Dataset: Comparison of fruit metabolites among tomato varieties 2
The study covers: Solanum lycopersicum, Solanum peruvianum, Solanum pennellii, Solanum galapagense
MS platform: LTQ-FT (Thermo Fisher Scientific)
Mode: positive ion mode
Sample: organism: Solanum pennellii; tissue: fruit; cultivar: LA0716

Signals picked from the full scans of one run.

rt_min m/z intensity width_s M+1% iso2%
22.06 709.383 3.9e6 13 117 -
22.06 1063.584 1.1e6 13 128 -
22.06 944.542 6.0e5 6 - -
22.06 436.756 5.2e5 7 - -
22.09 416.356 1.0e6 7 - -
22.09 872.522 9.3e5 15 41 -
22.09 457.155 6.9e5 28 41 -
22.09 295.105 4.3e5 24 - -
22.09 519.288 3.9e5 13 - -
22.09 517.763 2.9e5 17 - -
22.09 1064.055 2.6e5 9 - -
22.09 325.116 2.3e5 26 - -
22.09 872.499 2.1e5 15 - -
22.13 1034.574 8.0e7 11 63 16
22.13 690.049 4.1e7 11 111 -
22.13 1035.083 2.7e7 9 188 -
22.13 690.035 7.3e6 11 98 -
22.13 1035.051 3.9e6 9 146 -
22.13 578.395 1.7e6 11 31 -
22.13 1037.592 1.4e6 11 - -
22.13 578.433 4.1e5 11 - -
22.13 269.811 3.9e5 11 - -
22.13 359.748 3.5e5 17 - -
22.13 539.610 3.2e5 11 - -
22.13 539.624 3.1e5 20 - -
22.13 696.062 2.9e5 13 - -
22.13 269.808 2.8e5 19 - -
22.13 215.848 2.6e5 22 - -
22.13 517.746 2.5e5 9 - -
22.13 416.351 2.3e5 9 - -
22.16 517.786 2.0e7 15 52 -
22.16 1034.548 1.9e7 9 30 8
22.16 578.413 1.7e7 15 29 4
22.16 1034.517 4.3e6 13 65 19
22.16 690.023 3.0e6 8 96 -
22.16 690.076 6.0e5 8 109 -
22.19 517.779 4.5e6 15 42 -
22.19 578.404 3.7e6 15 - -
22.19 690.061 1.1e6 11 - -
22.19 457.149 2.7e5 26 - -
